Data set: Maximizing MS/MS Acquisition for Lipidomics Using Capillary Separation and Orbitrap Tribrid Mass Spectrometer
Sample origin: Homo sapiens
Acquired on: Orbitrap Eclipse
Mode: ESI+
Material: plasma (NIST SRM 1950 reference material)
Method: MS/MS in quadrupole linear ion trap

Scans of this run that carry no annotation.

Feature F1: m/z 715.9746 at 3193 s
356.760 <0.478>; 384.747 <0.989>; 398.676 <0.111>; 399.711 <0.252>; 400.659 <0.112>;
426.778 <1.000>; 442.013 <0.217>; 468.859 <0.757>; 472.690 <0.158>; 483.897 <0.363>;
510.913 <0.854>; 514.809 <0.405>; 521.714 <0.170>; 522.072 <0.140>; 542.796 <0.297>;
543.176 <0.154>; 563.913 <0.318>; 564.913 <0.199>; 578.902 <0.673>; 591.942 <0.187>;
605.993 <0.508>; 698.885 <0.117>

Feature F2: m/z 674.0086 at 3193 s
353.704 <0.250>; 381.927 <0.889>; 396.774 <0.479>; 397.750 <0.399>; 398.116 <0.101>;
409.829 <0.089>; 424.062 <0.428>; 426.054 <0.131>; 438.465 <0.130>; 438.957 <0.248>;
439.970 <0.118>; 465.875 <0.947>; 468.016 <0.112>; 477.843 <0.088>; 479.830 <0.238>;
481.104 <0.359>; 481.753 <0.153>; 507.879 <1.000>; 522.906 <0.932>; 549.868 <0.793>;
550.242 <0.415>; 581.929 <0.162>

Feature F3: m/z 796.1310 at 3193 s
83.984 <0.164>; 103.080 <0.798>; 183.979 <0.382>; 233.076 <0.162>; 386.999 <0.253>;
429.002 <0.228>; 438.061 <0.270>; 443.785 <0.207>; 455.528 <0.226>; 470.676 <0.332>;
471.179 <0.187>; 478.564 <0.195>; 484.968 <0.189>; 490.854 <0.185>; 512.963 <0.392>;
521.898 <0.184>; 527.906 <0.249>; 553.833 <0.189>; 554.744 <0.274>; 555.131 <1.000>;
559.654 <0.306>; 586.998 <0.449>

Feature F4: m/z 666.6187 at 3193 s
83.992 <0.053>; 94.976 <0.100>; 102.027 <0.163>; 107.084 <0.055>; 135.091 <0.101>;
146.957 <0.100>; 148.976 <0.105>; 161.097 <0.200>; 166.146 <0.108>; 177.047 <0.066>;
203.132 <0.125>; 215.096 <0.093>; 233.036 <0.059>; 242.973 <0.063>; 285.168 <0.065>;
311.184 <0.094>; 369.429 <1.000>; 370.186 <0.105>; 371.307 <0.148>; 498.373 <0.057>;
570.552 <0.083>; 618.570 <0.051>

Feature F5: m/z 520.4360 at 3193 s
60.005 <0.080>; 102.107 <1.000>; 104.047 <0.251>; 166.934 <0.040>; 183.995 <0.384>;
299.165 <0.065>; 336.862 <0.041>; 379.121 <0.047>

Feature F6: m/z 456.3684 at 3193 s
102.029 <1.000>; 297.674 <0.063>; 356.776 <0.042>

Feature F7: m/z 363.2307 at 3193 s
56.970 <0.245>; 102.085 <1.000>; 148.991 <0.683>; 251.090 <0.083>

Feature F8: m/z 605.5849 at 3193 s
67.026 <0.105>; 69.000 <0.085>; 71.057 <0.080>; 81.037 <0.151>; 83.107 <0.104>;
95.051 <0.098>; 97.077 <0.107>; 102.126 <0.078>; 121.001 <0.076>; 135.061 <0.076>;
149.105 <0.089>; 299.272 <0.801>; 346.046 <0.070>; 346.430 <0.698>; 415.479 <0.044>;
457.740 <0.048>; 513.690 <0.055>; 521.918 <0.090>; 569.543 <0.096>; 570.572 <0.474>;
587.360 <0.072>; 605.591 <1.000>

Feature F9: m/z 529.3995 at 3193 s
102.129 <1.000>; 103.059 <0.167>; 104.115 <0.268>; 184.062 <0.317>; 511.395 <0.074>;
529.398 <0.372>

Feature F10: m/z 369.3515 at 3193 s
54.988 <0.054>; 56.991 <0.192>; 71.013 <0.199>; 73.031 <0.397>; 91.077 <0.322>;
101.057 <0.481>; 111.032 <0.836>; 128.949 <1.000>; 147.015 <0.414>; 149.043 <0.146>;
151.047 <0.087>; 166.996 <0.120>; 168.945 <0.049>; 268.969 <0.092>; 285.000 <0.486>;
299.069 <0.060>; 301.083 <0.196>; 355.080 <0.190>; 357.728 <0.317>

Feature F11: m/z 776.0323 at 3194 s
102.137 <1.000>; 358.777 <0.180>; 386.971 <0.178>; 402.864 <0.136>; 428.866 <0.437>;
442.716 <0.151>; 443.827 <0.156>; 470.743 <0.212>; 471.157 <0.173>; 485.734 <0.180>;
512.922 <0.617>; 515.541 <0.121>; 516.784 <0.385>; 543.769 <0.194>; 544.919 <0.558>;
554.929 <0.173>; 566.813 <0.175>; 581.012 <0.322>; 607.979 <0.258>; 612.933 <0.137>;
717.785 <0.161>; 718.102 <0.213>

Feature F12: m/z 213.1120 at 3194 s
54.974 <0.694>; 56.952 <0.705>; 66.958 <0.146>; 68.933 <1.000>; 70.983 <0.306>;
81.048 <0.159>; 82.970 <0.248>; 93.043 <0.196>; 94.978 <0.214>; 97.088 <0.257>;
99.101 <0.762>; 107.106 <0.166>; 109.051 <0.366>; 111.085 <0.346>; 120.937 <0.186>;
126.048 <0.655>; 141.133 <0.391>; 149.118 <0.156>; 153.079 <0.146>; 156.982 <0.292>;
171.018 <0.200>; 185.197 <0.217>

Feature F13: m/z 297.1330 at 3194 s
54.894 <0.287>; 56.937 <0.239>; 69.009 <0.061>; 71.018 <0.072>; 73.018 <0.208>;
74.031 <0.054>; 75.050 <0.096>; 81.066 <0.105>; 83.102 <0.103>; 85.038 <0.077>;
90.949 <0.252>; 93.008 <0.099>; 95.007 <0.059>; 97.126 <0.070>; 109.110 <0.056>;
133.087 <0.064>; 225.029 <0.436>; 226.136 <0.124>; 227.032 <1.000>; 229.001 <0.121>;
281.010 <0.160>; 282.876 <0.134>

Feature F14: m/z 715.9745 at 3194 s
356.874 <0.296>; 384.725 <0.359>; 385.745 <0.583>; 399.861 <0.359>; 400.836 <0.238>;
426.501 <0.256>; 426.888 <0.253>; 427.708 <0.959>; 442.792 <0.589>; 469.873 <0.789>;
484.933 <0.488>; 511.918 <1.000>; 515.832 <0.341>; 516.811 <0.239>; 523.005 <0.239>;
536.852 <0.250>; 543.733 <0.316>; 564.908 <0.372>; 565.985 <0.253>; 579.913 <0.917>;
592.946 <0.365>; 607.055 <0.340>

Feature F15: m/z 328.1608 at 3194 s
56.986 <0.042>; 71.035 <0.052>; 73.015 <0.081>; 90.990 <0.042>; 98.995 <0.198>;
154.080 <0.043>; 221.031 <0.904>; 225.091 <0.407>; 233.935 <0.080>; 239.063 <1.000>

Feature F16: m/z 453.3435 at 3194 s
59.990 <0.049>; 89.065 <0.061>; 100.098 <0.123>; 102.044 <0.592>; 149.021 <0.065>;
209.071 <0.212>; 210.168 <0.117>; 228.046 <0.088>; 307.129 <0.124>; 312.080 <0.058>;
326.133 <0.077>; 336.224 <0.278>; 355.681 <0.068>; 365.255 <0.076>; 369.355 <0.121>;
375.421 <0.073>; 383.668 <0.049>; 394.226 <0.047>; 418.012 <0.073>; 435.277 <1.000>;
435.843 <0.119>; 438.165 <0.051>

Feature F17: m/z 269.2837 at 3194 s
54.958 <0.308>; 57.001 <0.056>; 99.071 <1.000>

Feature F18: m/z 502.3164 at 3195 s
69.018 <0.117>; 73.995 <0.846>; 74.985 <0.217>; 102.019 <1.000>; 119.102 <0.394>;
133.136 <0.192>; 177.047 <0.151>; 185.220 <0.140>; 192.934 <0.328>; 235.988 <0.112>;
245.811 <0.116>; 261.037 <0.244>; 297.750 <0.233>; 308.328 <0.806>; 340.218 <0.191>;
349.286 <0.117>; 426.297 <0.148>; 439.264 <0.142>; 441.885 <0.165>; 474.203 <0.108>;
485.318 <0.133>; 492.272 <0.155>

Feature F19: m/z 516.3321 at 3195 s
82.936 <0.108>; 86.944 <0.082>; 88.122 <1.000>; 109.068 <0.053>; 119.142 <0.210>;
133.020 <0.073>; 135.102 <0.197>; 225.173 <0.092>; 327.063 <0.081>; 327.404 <0.125>;
352.233 <0.065>; 355.205 <0.507>; 358.976 <0.073>; 369.380 <0.062>; 402.026 <0.094>;
415.153 <0.122>; 452.231 <0.144>; 456.764 <0.052>; 457.070 <0.062>; 504.490 <0.069>;
512.781 <0.050>; 516.327 <0.662>

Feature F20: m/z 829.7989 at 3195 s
80.974 <0.049>; 85.045 <0.049>; 95.061 <0.044>; 125.061 <0.042>; 184.034 <0.378>;
224.993 <0.045>; 523.483 <0.341>; 570.590 <1.000>; 646.510 <0.057>

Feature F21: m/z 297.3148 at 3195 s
54.968 <0.255>; 57.017 <0.184>; 68.991 <0.130>; 71.045 <0.086>; 73.037 <0.238>;
74.051 <0.058>; 75.071 <0.070>; 81.069 <0.228>; 85.048 <0.102>; 87.062 <0.054>;
90.999 <0.162>; 96.970 <0.128>; 111.033 <0.087>; 121.048 <0.054>; 133.052 <0.053>;
224.999 <0.352>; 225.832 <0.086>; 226.192 <0.098>; 227.021 <1.000>; 229.034 <0.172>;
281.038 <0.100>; 282.911 <0.075>

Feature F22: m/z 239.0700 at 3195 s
56.904 <0.213>; 58.948 <0.067>; 60.016 <0.052>; 71.044 <0.062>; 72.958 <0.314>;
81.059 <0.069>; 83.047 <0.052>; 89.088 <0.277>; 91.072 <0.488>; 94.963 <0.169>;
96.948 <0.074>; 102.131 <0.664>; 104.941 <0.250>; 109.104 <0.126>; 118.965 <0.076>;
123.144 <0.093>; 132.915 <0.051>; 155.025 <0.054>; 161.127 <0.074>; 163.061 <0.063>;
183.155 <0.065>; 221.106 <1.000>

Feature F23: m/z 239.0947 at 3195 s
44.908 <0.133>; 56.955 <0.285>; 73.086 <0.503>; 73.956 <0.121>; 81.061 <0.121>;
87.966 <0.132>; 89.098 <0.152>; 90.005 <0.149>; 90.881 <0.222>; 92.127 <0.142>;
97.027 <0.152>; 105.022 <0.152>; 111.017 <0.131>; 132.925 <0.106>; 138.062 <0.135>;
141.987 <0.160>; 154.193 <0.123>; 158.036 <0.196>; 183.993 <0.144>; 198.101 <0.118>;
212.019 <0.224>; 222.065 <1.000>

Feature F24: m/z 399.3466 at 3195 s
56.900 <0.116>; 70.999 <0.074>; 85.060 <0.082>; 88.081 <1.000>; 89.040 <0.090>;
102.087 <0.104>; 111.012 <0.080>; 113.018 <0.060>; 128.920 <0.112>; 147.016 <0.070>;
165.125 <0.069>; 198.921 <0.191>; 221.097 <0.098>; 249.223 <0.198>; 267.221 <0.250>;
277.133 <0.115>; 295.234 <0.137>; 356.767 <0.396>; 358.840 <0.396>; 372.312 <0.065>;
372.778 <0.537>; 386.793 <0.064>

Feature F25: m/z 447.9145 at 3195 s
72.986 <0.185>; 74.078 <0.089>; 74.918 <0.088>; 88.092 <0.095>; 91.032 <0.162>;
98.994 <1.000>; 102.107 <0.111>; 148.944 <0.263>; 149.929 <0.167>; 208.875 <0.737>;
211.059 <0.233>; 224.071 <0.105>; 225.039 <0.128>; 239.010 <0.098>; 318.994 <0.264>;
320.778 <0.448>; 321.328 <0.190>; 360.356 <0.239>; 360.900 <0.198>; 361.862 <0.645>;
398.769 <0.086>; 429.856 <0.160>

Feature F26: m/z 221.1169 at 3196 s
73.083 <0.394>; 74.039 <0.220>; 87.969 <0.064>; 91.058 <1.000>; 92.061 <0.553>;
162.079 <0.059>; 180.003 <0.067>

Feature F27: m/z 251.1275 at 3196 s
56.958 <0.120>; 59.020 <1.000>; 95.076 <0.061>; 99.013 <0.197>; 120.013 <0.110>;
148.986 <0.214>; 153.012 <0.061>; 233.027 <0.054>

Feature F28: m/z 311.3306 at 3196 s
57.010 <0.085>; 72.977 <0.148>; 81.036 <0.041>; 91.105 <0.158>; 97.050 <0.047>;
221.098 <0.804>; 224.988 <0.458>; 227.012 <0.051>; 238.232 <0.054>; 239.034 <1.000>

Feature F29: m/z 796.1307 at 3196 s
102.093 <1.000>; 103.109 <0.200>; 184.166 <0.115>; 339.067 <0.078>; 339.790 <0.053>;
401.981 <0.054>; 410.776 <0.088>; 422.143 <0.106>; 429.143 <0.064>; 470.865 <0.045>;
513.834 <0.072>; 528.115 <0.045>; 552.647 <0.073>; 553.911 <0.053>; 555.958 <0.118>;
556.410 <0.060>; 587.914 <0.111>; 588.821 <0.058>; 645.068 <0.048>; 648.031 <0.048>;
661.407 <0.063>; 763.098 <0.065>

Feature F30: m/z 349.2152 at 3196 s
57.034 <0.407>; 59.981 <0.151>; 81.032 <0.066>; 85.053 <0.111>; 88.060 <0.565>;
98.896 <0.076>; 147.081 <1.000>; 148.991 <0.126>; 156.901 <0.093>; 162.994 <0.109>;
178.993 <0.055>; 191.147 <0.056>; 192.000 <0.090>; 200.916 <0.109>; 213.018 <0.137>;
228.866 <0.432>; 233.185 <0.056>; 249.027 <0.062>; 271.249 <0.065>; 289.075 <0.080>;
306.968 <0.064>; 331.033 <0.060>

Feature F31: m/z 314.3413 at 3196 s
56.956 <0.078>; 79.106 <0.042>; 81.073 <0.296>; 91.087 <1.000>; 91.959 <0.599>;
98.998 <0.114>; 148.963 <0.409>; 149.940 <0.322>; 225.033 <0.672>; 226.053 <0.069>

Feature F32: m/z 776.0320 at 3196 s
88.075 <0.861>; 102.108 <1.000>; 358.965 <0.210>; 386.954 <0.311>; 388.044 <0.230>;
429.859 <0.480>; 471.861 <0.579>; 485.871 <0.269>; 512.862 <0.260>; 513.877 <0.840>;
522.905 <0.554>; 529.709 <0.304>; 539.934 <0.354>; 544.736 <0.380>; 545.900 <0.244>;
549.884 <0.411>; 552.881 <0.271>; 556.098 <0.400>; 566.957 <0.231>; 581.825 <0.404>;
582.228 <0.392>; 719.128 <0.337>

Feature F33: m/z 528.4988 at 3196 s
102.105 <1.000>; 103.118 <0.207>; 104.078 <0.217>; 184.047 <0.254>

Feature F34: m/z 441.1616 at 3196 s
99.032 <1.000>; 102.025 <0.086>; 351.756 <0.065>; 352.239 <0.335>; 356.727 <0.320>;
370.920 <0.048>; 381.273 <0.060>; 398.696 <0.066>; 399.070 <0.063>

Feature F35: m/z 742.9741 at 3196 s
300.221 <0.090>; 383.697 <0.215>; 399.748 <0.088>; 411.806 <0.389>; 426.094 <0.198>;
427.000 <0.141>; 453.653 <0.138>; 454.049 <0.089>; 468.728 <0.454>; 495.671 <0.279>;
495.976 <0.391>; 509.696 <0.102>; 510.739 <0.795>; 536.918 <0.192>; 537.908 <1.000>;
538.324 <0.126>; 577.996 <0.096>; 619.719 <0.253>; 620.093 <0.585>; 620.440 <0.150>;
700.835 <0.229>; 701.218 <0.110>

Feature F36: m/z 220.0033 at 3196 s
57.928 <0.054>; 77.023 <0.088>; 77.945 <0.191>; 94.920 <1.000>; 95.983 <0.563>;
96.910 <0.056>; 104.944 <0.108>; 114.886 <0.094>; 132.991 <0.067>; 136.046 <0.140>;
141.008 <0.325>; 141.966 <0.335>; 143.041 <0.055>; 149.952 <0.062>; 158.916 <0.158>;
159.883 <0.086>; 160.206 <0.099>; 163.866 <0.063>; 177.946 <0.396>; 191.144 <0.052>;
202.128 <0.113>; 204.951 <0.073>

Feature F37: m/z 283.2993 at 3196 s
54.892 <0.104>; 88.116 <0.383>; 142.044 <1.000>

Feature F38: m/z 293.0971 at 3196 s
58.970 <0.114>; 68.983 <0.046>; 70.982 <0.052>; 101.035 <1.000>; 123.033 <0.595>;
149.052 <0.288>; 153.084 <0.051>; 181.114 <0.058>; 197.050 <0.141>; 209.041 <0.109>;
225.054 <0.066>; 233.174 <0.053>

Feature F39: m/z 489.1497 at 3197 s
72.917 <0.135>; 74.015 <0.288>; 75.026 <0.109>; 105.040 <0.917>; 122.917 <0.486>;
139.951 <0.136>; 166.897 <0.191>; 215.115 <0.104>; 285.223 <0.098>; 297.113 <0.094>;
376.848 <0.126>; 400.991 <0.414>; 401.340 <0.138>; 410.931 <0.580>; 411.270 <0.088>;
412.895 <0.102>; 418.849 <1.000>; 419.406 <0.167>; 427.067 <0.143>; 429.129 <0.089>;
446.939 <0.112>; 471.026 <0.147>

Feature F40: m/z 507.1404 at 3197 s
87.975 <0.268>; 123.060 <1.000>; 124.131 <0.300>; 202.025 <0.141>; 307.179 <0.085>;
344.938 <0.082>; 353.402 <0.097>; 353.909 <0.490>; 355.856 <0.087>; 367.453 <0.129>;
381.658 <0.953>; 382.114 <0.346>; 392.073 <0.173>; 395.895 <0.101>; 412.123 <0.297>;
420.458 <0.095>; 423.664 <0.205>; 424.050 <0.352>; 426.489 <0.153>; 474.801 <0.090>;
479.968 <0.081>; 490.214 <0.151>

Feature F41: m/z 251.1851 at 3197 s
56.969 <0.524>; 57.907 <0.065>; 58.915 <0.661>; 81.055 <0.141>; 85.024 <0.073>;
99.006 <0.189>; 101.003 <0.221>; 102.131 <1.000>; 120.060 <0.073>; 121.104 <0.148>;
132.990 <0.109>; 140.148 <0.071>; 149.039 <0.086>; 149.914 <0.094>; 172.926 <0.067>;
173.794 <0.080>; 190.966 <0.085>; 192.115 <0.134>; 196.053 <0.448>; 224.115 <0.126>;
234.121 <0.351>; 235.189 <0.822>

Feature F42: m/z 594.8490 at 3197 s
310.245 <0.170>; 311.123 <0.153>; 356.711 <0.495>; 357.664 <0.227>; 387.091 <0.165>;
400.316 <0.271>; 400.722 <0.484>; 409.100 <0.187>; 415.005 <0.201>; 428.659 <1.000>;
442.721 <0.326>; 443.160 <0.189>; 443.985 <0.351>; 470.505 <0.294>; 479.255 <0.175>;
485.337 <0.183>; 496.337 <0.208>; 498.742 <0.306>; 512.950 <0.459>; 529.270 <0.227>;
541.591 <0.237>; 554.240 <0.281>

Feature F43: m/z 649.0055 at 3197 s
356.663 <0.644>; 356.992 <0.794>; 369.747 <0.194>; 380.676 <0.220>; 396.111 <0.174>;
398.769 <0.981>; 399.133 <0.311>; 422.954 <0.201>; 427.799 <0.326>; 428.882 <0.204>;
440.023 <0.499>; 440.944 <0.606>; 441.435 <0.187>; 456.012 <0.283>; 479.930 <0.318>;
482.990 <0.804>; 497.041 <0.252>; 506.755 <0.527>; 549.005 <1.000>; 581.017 <0.263>;
588.912 <0.265>; 620.785 <0.231>

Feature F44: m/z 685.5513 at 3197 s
220.852 <0.046>; 224.942 <0.065>; 239.175 <0.140>; 285.973 <0.062>; 300.345 <0.061>;
342.038 <0.044>; 355.078 <0.081>; 355.974 <0.109>; 359.041 <0.176>; 359.994 <0.169>;
401.173 <0.064>; 428.936 <0.121>; 429.382 <0.052>; 430.070 <0.080>; 439.369 <0.058>;
475.125 <0.041>; 570.656 <1.000>; 667.291 <0.042>

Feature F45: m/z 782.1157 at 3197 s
88.091 <0.262>; 183.957 <1.000>; 510.789 <0.050>; 525.990 <0.071>; 553.002 <0.129>;
584.955 <0.103>

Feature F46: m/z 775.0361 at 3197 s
166.962 <0.151>; 314.210 <0.479>; 315.270 <0.695>; 355.789 <0.145>; 383.925 <0.347>;
397.837 <0.134>; 425.790 <0.363>; 440.781 <0.314>; 441.698 <0.193>; 467.741 <0.279>;
468.155 <0.138>; 482.512 <0.200>; 482.914 <0.198>; 509.858 <1.000>; 513.753 <0.479>;
525.080 <0.140>; 536.985 <0.182>; 541.967 <0.350>; 578.032 <0.417>; 591.114 <0.343>;
605.011 <0.234>; 715.056 <0.416>

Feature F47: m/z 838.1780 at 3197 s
102.125 <1.000>; 184.110 <0.120>; 384.743 <0.076>; 400.774 <0.078>; 421.697 <0.043>;
441.739 <0.056>; 511.037 <0.096>; 512.325 <0.054>; 525.756 <0.119>; 526.125 <0.099>;
552.990 <0.301>; 583.805 <0.054>; 584.749 <0.041>; 585.250 <0.147>; 622.006 <0.054>

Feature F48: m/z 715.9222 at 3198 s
121.060 <0.174>; 356.701 <0.321>; 384.753 <0.884>; 399.843 <0.178>; 400.424 <0.177>;
426.937 <0.333>; 441.742 <0.155>; 442.063 <0.169>; 468.857 <0.606>; 483.317 <0.124>;
483.844 <0.339>; 495.780 <0.214>; 510.894 <1.000>; 514.904 <0.423>; 515.903 <0.109>;
521.746 <0.163>; 542.964 <0.269>; 563.731 <0.106>; 564.098 <0.114>; 564.825 <0.217>;
578.931 <0.502>; 605.950 <0.471>

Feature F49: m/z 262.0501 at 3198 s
54.936 <0.131>; 56.959 <0.159>; 99.020 <0.186>; 100.111 <0.095>; 114.890 <0.171>;
123.025 <0.106>; 124.984 <0.120>; 133.103 <0.108>; 145.005 <0.130>; 148.999 <0.077>;
153.968 <0.086>; 158.956 <0.326>; 159.879 <0.346>; 161.983 <0.078>; 172.808 <0.087>;
177.936 <1.000>; 188.054 <0.081>; 189.962 <0.107>; 201.894 <0.106>; 217.137 <0.095>;
217.980 <0.169>; 220.185 <0.165>

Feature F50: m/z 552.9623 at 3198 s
221.068 <0.048>; 223.157 <0.040>; 239.113 <0.048>; 240.117 <0.054>; 241.103 <0.061>;
356.770 <0.522>; 385.158 <0.253>; 426.844 <1.000>; 468.893 <0.661>; 510.854 <0.250>

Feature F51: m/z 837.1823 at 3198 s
102.049 <1.000>; 184.008 <0.342>; 186.191 <0.094>; 356.280 <0.080>; 357.198 <0.085>;
359.132 <0.120>; 397.859 <0.086>; 416.845 <0.078>; 425.947 <0.097>; 467.939 <0.109>;
471.119 <0.095>; 482.748 <0.072>; 509.946 <0.100>; 512.054 <0.101>; 551.644 <0.121>;
551.992 <0.186>; 552.348 <0.221>; 583.296 <0.105>; 631.807 <0.082>; 646.956 <0.114>;
689.233 <0.084>; 784.265 <0.103>

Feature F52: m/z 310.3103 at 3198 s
57.005 <0.284>; 58.934 <0.629>; 59.924 <0.159>; 68.990 <0.074>; 71.071 <0.091>;
80.929 <0.048>; 83.033 <0.131>; 95.037 <0.069>; 97.050 <0.225>; 101.052 <1.000>;
102.025 <0.064>; 111.033 <0.141>; 122.977 <0.120>; 124.025 <0.098>; 153.126 <0.052>;
178.064 <0.055>; 181.002 <0.045>; 190.920 <0.047>; 265.168 <0.135>; 268.038 <0.049>;
292.322 <0.073>; 293.206 <0.109>

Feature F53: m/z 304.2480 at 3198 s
56.927 <0.042>; 69.034 <0.474>; 80.980 <0.058>; 99.023 <0.093>; 111.085 <1.000>;
113.003 <0.095>; 143.013 <0.043>; 215.003 <0.059>; 268.305 <0.042>; 304.248 <0.195>

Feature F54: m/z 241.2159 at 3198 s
54.958 <0.615>; 57.006 <1.000>; 58.996 <0.149>; 68.970 <0.522>; 71.014 <0.167>;
83.064 <0.421>; 90.988 <0.174>; 93.016 <0.218>; 97.100 <0.344>; 105.052 <0.269>;
109.018 <0.197>; 111.086 <0.283>; 115.044 <0.194>; 121.051 <0.397>; 125.070 <0.166>;
135.098 <0.148>; 136.940 <0.150>; 156.974 <0.178>; 158.956 <0.190>; 195.061 <0.178>;
213.154 <0.250>; 223.033 <0.580>

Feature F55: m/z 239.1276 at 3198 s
57.000 <0.184>; 58.941 <0.063>; 59.888 <0.069>; 69.021 <0.063>; 73.057 <0.327>;
80.991 <0.051>; 89.077 <0.239>; 90.995 <0.460>; 95.076 <0.112>; 102.108 <0.793>;
105.051 <0.203>; 109.069 <0.060>; 111.132 <0.050>; 123.070 <0.120>; 125.076 <0.054>;
133.090 <0.093>; 149.092 <0.046>; 150.860 <0.047>; 155.066 <0.060>; 164.821 <0.050>;
192.950 <0.057>; 221.081 <1.000>

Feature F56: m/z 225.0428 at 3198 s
54.938 <1.000>; 72.953 <0.203>; 83.084 <0.548>

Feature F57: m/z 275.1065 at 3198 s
57.019 <0.221>; 68.905 <0.098>; 70.970 <0.101>; 84.958 <0.079>; 95.120 <0.119>;
97.069 <0.077>; 105.140 <1.000>; 108.987 <0.098>; 111.029 <0.099>; 121.102 <0.196>;
123.104 <0.072>; 147.080 <0.140>; 149.102 <0.127>; 151.087 <0.066>; 175.150 <0.121>;
177.101 <0.121>; 186.915 <0.071>; 197.048 <0.418>; 205.137 <0.065>; 233.191 <0.113>;
256.950 <0.200>; 257.312 <0.164>

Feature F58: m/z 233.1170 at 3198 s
57.006 <1.000>; 58.954 <0.397>; 68.931 <0.185>; 81.047 <0.174>; 93.019 <0.226>;
95.094 <0.273>; 109.101 <0.189>; 118.984 <0.244>; 121.140 <0.257>; 123.118 <0.151>;
131.170 <0.158>; 132.974 <0.158>; 158.943 <0.307>; 163.150 <0.313>; 175.011 <0.160>;
177.078 <0.503>; 187.176 <0.160>; 190.927 <0.163>; 196.908 <0.153>; 205.203 <0.188>;
215.225 <0.544>; 217.009 <0.158>

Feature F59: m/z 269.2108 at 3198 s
54.956 <0.318>; 56.988 <0.099>; 68.943 <0.075>; 71.021 <0.055>; 81.048 <0.055>;
83.028 <0.063>; 99.041 <1.000>; 212.995 <0.042>

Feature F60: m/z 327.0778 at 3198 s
56.914 <0.076>; 71.012 <0.045>; 72.979 <0.092>; 91.040 <0.090>; 98.962 <0.177>;
102.071 <0.047>; 153.853 <0.050>; 221.100 <0.715>; 224.937 <0.510>; 226.908 <0.043>;
229.033 <0.045>; 238.994 <1.000>; 251.960 <0.049>

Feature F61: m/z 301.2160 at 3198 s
56.989 <0.521>; 70.943 <0.217>; 83.020 <0.291>; 85.116 <0.440>; 113.116 <0.467>;
123.136 <0.240>; 133.055 <0.377>; 159.203 <0.273>; 160.996 <0.457>; 162.933 <0.283>;
170.905 <0.293>; 173.077 <0.297>; 176.965 <0.252>; 199.149 <0.205>; 218.990 <0.233>;
227.135 <0.308>; 254.903 <1.000>; 257.018 <0.258>; 259.186 <0.226>; 265.041 <0.285>;
282.984 <0.874>; 284.936 <0.284>

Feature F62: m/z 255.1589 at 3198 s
55.017 <0.471>; 56.911 <1.000>; 69.007 <0.615>; 71.084 <0.409>; 81.054 <0.188>;
83.056 <0.372>; 85.094 <0.262>; 94.988 <0.159>; 97.007 <0.307>; 98.917 <0.197>;
107.121 <0.222>; 109.092 <0.144>; 111.034 <0.180>; 114.008 <0.138>; 135.144 <0.269>;
142.053 <0.291>; 158.956 <0.182>; 171.200 <0.141>; 172.992 <0.180>; 181.082 <0.249>;
199.046 <0.169>; 237.152 <0.231>

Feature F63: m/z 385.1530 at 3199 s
72.985 <0.189>; 99.037 <0.099>; 148.982 <0.260>; 150.994 <0.122>; 167.121 <0.270>;
169.073 <0.112>; 221.107 <0.307>; 221.946 <0.100>; 223.080 <0.365>; 225.111 <0.669>;
226.052 <0.253>; 227.004 <1.000>; 228.870 <0.096>; 239.058 <0.303>; 239.936 <0.269>;
241.078 <0.496>; 297.131 <0.304>; 298.151 <0.138>; 299.011 <0.226>; 301.030 <0.240>;
315.003 <0.078>; 358.709 <0.414>
